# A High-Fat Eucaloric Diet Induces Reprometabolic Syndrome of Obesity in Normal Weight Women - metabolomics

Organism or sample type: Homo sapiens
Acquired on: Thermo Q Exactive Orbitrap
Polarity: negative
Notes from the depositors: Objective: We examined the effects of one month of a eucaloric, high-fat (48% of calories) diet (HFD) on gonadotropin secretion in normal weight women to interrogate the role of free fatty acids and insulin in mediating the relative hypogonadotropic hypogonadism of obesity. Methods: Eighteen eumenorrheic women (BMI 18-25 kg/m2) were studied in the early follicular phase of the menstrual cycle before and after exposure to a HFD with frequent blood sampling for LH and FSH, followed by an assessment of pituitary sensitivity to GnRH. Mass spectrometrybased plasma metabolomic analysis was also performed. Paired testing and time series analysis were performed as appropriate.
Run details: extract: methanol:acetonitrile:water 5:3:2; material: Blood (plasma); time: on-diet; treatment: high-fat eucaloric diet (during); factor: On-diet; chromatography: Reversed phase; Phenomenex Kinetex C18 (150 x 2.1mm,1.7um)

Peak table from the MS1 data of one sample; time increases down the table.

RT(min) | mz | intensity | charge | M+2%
1.15 | 262.927 | 1.1e4 | - | -
1.15 | 255.233 | 1.1e4 | - | -
1.15 | 119.060 | 9.5e3 | - | -
1.15 | 131.035 | 1.9e4 | - | -
1.15 | 171.066 | 1.3e4 | - | -
1.15 | 177.077 | 1.3e4 | - | -
1.15 | 242.911 | 1.2e4 | - | -
1.15 | 109.014 | 1.2e4 | - | -
1.15 | 187.062 | 1.1e4 | - | -
1.15 | 143.034 | 9.4e3 | - | -
1.16 | 157.024 | 1.5e4 | - | -
1.16 | 173.081 | 1.2e4 | - | -
1.17 | 166.025 | 1.2e4 | - | -
1.17 | 88.039 | 1.1e4 | - | -
1.17 | 197.067 | 1.0e4 | - | -
1.17 | 260.060 | 1.5e4 | - | -
1.17 | 169.025 | 1.1e4 | - | -
1.18 | 274.884 | 2.3e4 | - | -
1.18 | 140.034 | 1.6e4 | - | -
1.18 | 278.930 | 1.4e4 | - | -
1.18 | 144.056 | 1.2e4 | - | -
1.18 | 83.000 | 1.2e4 | - | -
1.18 | 150.001 | 1.1e4 | - | -
1.18 | 127.075 | 1.1e4 | - | -
1.18 | 185.118 | 1.0e4 | - | -
1.18 | 112.026 | 9.6e3 | - | -
1.18 | 242.942 | 9.4e3 | - | -
1.19 | 173.957 | 2.0e5 | 1 | -
1.19 | 156.000 | 3.4e4 | - | -
1.19 | 156.040 | 3.2e4 | - | -
1.19 | 232.059 | 3.0e4 | - | -
1.19 | 182.056 | 2.8e4 | - | -
1.19 | 197.903 | 2.4e4 | - | -
1.19 | 194.056 | 2.3e4 | - | -
1.19 | 207.942 | 1.9e4 | - | -
1.19 | 84.021 | 1.8e4 | - | -
1.19 | 142.989 | 1.6e4 | - | -
1.19 | 204.063 | 1.6e4 | - | -
1.19 | 275.881 | 1.5e4 | - | -
1.19 | 76.002 | 1.4e4 | - | -
1.19 | 92.032 | 1.4e4 | - | -
1.19 | 334.798 | 1.4e4 | - | -
1.19 | 233.924 | 1.4e4 | - | -
1.19 | 83.026 | 1.4e4 | - | -
1.19 | 190.928 | 1.3e4 | - | -
1.19 | 218.852 | 1.3e4 | - | -
1.19 | 230.916 | 1.3e4 | - | -
1.19 | 200.067 | 1.2e4 | - | -
1.19 | 155.009 | 1.2e4 | - | -
1.19 | 156.029 | 1.1e4 | - | -
1.19 | 214.939 | 1.0e4 | - | -
1.19 | 214.072 | 9.9e3 | - | -
1.19 | 194.915 | 9.5e3 | - | -
1.19 | 76.957 | 9.3e3 | - | -
1.19 | 207.051 | 9.3e3 | - | -
1.19 | 157.920 | 9.2e3 | - | -
1.19 | 134.895 | 2.7e4 | - | -
1.19 | 150.961 | 1.0e4 | - | -
1.19 | 145.086 | 9.8e3 | - | -
1.20 | 99.990 | 2.0e4 | - | -
1.20 | 85.998 | 1.3e4 | - | -
1.21 | 94.982 | 2.1e4 | - | -
1.21 | 131.035 | 1.3e4 | - | -
1.21 | 124.003 | 1.1e4 | - | -
1.22 | 147.040 | 1.1e4 | - | -
1.23 | 100.998 | 1.3e5 | - | -
1.23 | 97.003 | 4.6e4 | - | -
1.23 | 116.933 | 2.5e4 | - | -
1.23 | 109.003 | 2.2e4 | - | -
1.23 | 112.014 | 2.0e4 | - | -
1.23 | 117.931 | 1.5e4 | - | -
1.23 | 112.022 | 9.9e3 | - | -
1.24 | 124.014 | 3.0e4 | - | -
1.24 | 94.003 | 2.6e4 | - | -
1.24 | 90.008 | 2.1e4 | - | -
1.25 | 154.946 | 2.1e5 | - | -
1.25 | 76.968 | 2.0e5 | - | -
1.25 | 218.963 | 1.6e5 | - | -
1.25 | 72.992 | 1.6e5 | - | -
1.25 | 100.003 | 1.2e5 | - | -
1.25 | 96.976 | 1.0e5 | - | -
1.25 | 88.003 | 9.3e4 | - | -
1.25 | 141.029 | 6.7e4 | - | -
1.25 | 115.014 | 6.5e4 | - | -
1.25 | 116.923 | 6.4e4 | - | -
1.25 | 98.035 | 6.1e4 | - | -
1.25 | 141.985 | 5.5e4 | - | -
1.25 | 112.003 | 5.3e4 | - | -
1.25 | 93.008 | 4.7e4 | - | -
1.25 | 114.030 | 2.7e4 | - | -
1.25 | 106.013 | 2.6e4 | - | -
1.25 | 99.027 | 2.3e4 | - | -
1.25 | 145.024 | 2.0e4 | - | -
1.25 | 219.963 | 1.8e4 | - | -
1.25 | 156.943 | 1.8e4 | - | -
1.25 | 94.040 | 1.8e4 | - | -
1.25 | 163.952 | 1.7e4 | - | -
1.25 | 156.004 | 1.5e4 | - | -
1.25 | 83.026 | 1.3e4 | - | -
1.25 | 107.049 | 1.3e4 | - | -
1.25 | 108.027 | 1.2e4 | - | -
1.25 | 207.077 | 1.1e4 | - | -
1.25 | 147.920 | 1.1e4 | - | -
1.25 | 199.919 | 1.1e4 | - | -
1.25 | 125.023 | 1.1e4 | - | -
1.25 | 123.008 | 1.0e4 | - | -
1.26 | 96.983 | 2.9e4 | - | -
1.26 | 151.061 | 1.7e4 | - | -
1.26 | 346.993 | 1.2e4 | - | -
1.26 | 180.077 | 9.1e3 | - | -
1.29 | 90.018 | 8.0e4 | - | -
1.29 | 232.979 | 5.9e4 | - | -
1.29 | 158.938 | 3.7e4 | - | -
1.29 | 161.913 | 2.6e4 | - | -
1.29 | 114.038 | 2.4e4 | - | -
1.29 | 155.946 | 2.4e4 | - | -
1.29 | 193.926 | 2.0e4 | - | -
1.29 | 115.002 | 1.9e4 | - | -
1.29 | 206.944 | 1.8e4 | - | -
1.29 | 116.893 | 1.7e4 | - | -
1.29 | 200.067 | 1.4e4 | - | -
1.29 | 128.009 | 1.4e4 | - | -
1.29 | 158.056 | 1.3e4 | - | -
1.29 | 183.934 | 1.3e4 | - | -
1.29 | 293.892 | 1.2e4 | - | -
1.29 | 88.039 | 1.2e4 | - | -
1.29 | 237.007 | 1.2e4 | - | -
1.29 | 125.928 | 1.1e4 | - | -
1.29 | 156.029 | 1.0e4 | - | -
1.29 | 96.027 | 9.9e3 | - | -
1.29 | 124.998 | 9.2e3 | - | -
1.30 | 174.954 | 1.4e5 | - | -
1.30 | 116.932 | 6.0e4 | - | -
1.30 | 116.931 | 4.0e4 | - | -
1.30 | 110.974 | 3.2e4 | - | -
1.30 | 189.077 | 1.2e4 | - | -
1.30 | 132.019 | 1.1e4 | - | -
1.30 | 172.965 | 1.1e4 | - | -
1.30 | 255.233 | 9.9e3 | - | -
1.31 | 196.885 | 2.6e4 | - | -
1.31 | 154.025 | 1.8e4 | - | -
1.31 | 169.908 | 1.5e4 | - | -
1.32 | 130.928 | 1.2e4 | - | -
1.32 | 83.026 | 1.1e4 | - | -
1.32 | 116.940 | 1.0e4 | - | -
1.32 | 183.040 | 9.5e3 | - | -
1.32 | 198.901 | 9.3e3 | - | -
1.33 | 234.920 | 2.3e4 | - | -
1.33 | 461.965 | 1.2e4 | - | -
1.33 | 172.949 | 1.1e4 | - | -
1.33 | 196.894 | 1.0e4 | - | -
1.34 | 116.924 | 5.4e4 | - | -
1.34 | 136.936 | 1.3e4 | - | -
1.34 | 165.018 | 1.2e4 | - | -
1.34 | 89.013 | 1.0e4 | - | -
1.34 | 116.941 | 1.0e4 | - | -
1.35 | 290.894 | 1.1e4 | - | -
1.37 | 99.990 | 1.5e4 | - | -
1.37 | 166.025 | 1.2e4 | - | -
1.37 | 177.967 | 1.1e4 | - | -
1.37 | 113.925 | 1.0e4 | - | -
1.37 | 194.939 | 1.1e5 | - | -
1.37 | 272.883 | 9.8e4 | - | -
1.37 | 152.938 | 5.6e4 | - | -
1.37 | 256.846 | 3.8e4 | - | -
1.37 | 300.912 | 3.1e4 | - | -
1.37 | 66.008 | 2.7e4 | - | -
1.37 | 273.883 | 2.1e4 | - | -
1.37 | 254.907 | 1.7e4 | - | -
1.37 | 116.053 | 1.5e4 | - | -
1.37 | 234.898 | 1.4e4 | - | -
1.37 | 195.939 | 1.4e4 | - | -
1.37 | 216.888 | 1.2e4 | - | -
1.37 | 196.869 | 1.2e4 | - | -
1.37 | 350.861 | 1.2e4 | - | -
1.37 | 157.920 | 1.2e4 | - | -
1.37 | 236.912 | 1.1e4 | - | -
1.37 | 314.928 | 1.1e4 | - | -
1.37 | 110.969 | 1.1e4 | - | -
1.38 | 156.920 | 1.1e5 | - | -
1.38 | 138.909 | 7.0e4 | - | -
1.38 | 200.944 | 3.7e4 | - | -
1.38 | 118.941 | 3.2e4 | - | -
1.38 | 76.957 | 1.2e4 | - | -
1.38 | 145.923 | 1.0e4 | - | -
1.39 | 240.945 | 1.5e5 | - | -
1.39 | 156.954 | 1.1e5 | - | -
1.39 | 178.902 | 6.9e4 | - | -
1.39 | 254.961 | 4.1e4 | - | -
1.39 | 116.961 | 3.6e4 | - | -
1.39 | 222.927 | 3.4e4 | - | -
1.39 | 234.932 | 2.5e4 | - | -
1.39 | 202.960 | 2.3e4 | - | -
1.39 | 206.949 | 1.9e4 | - | -
1.39 | 174.920 | 1.7e4 | - | -
1.39 | 200.910 | 1.7e4 | - | -
1.39 | 242.942 | 1.6e4 | - | -
1.39 | 136.969 | 1.6e4 | - | -
1.39 | 115.002 | 1.5e4 | - | -
1.39 | 162.959 | 1.9e5 | - | -
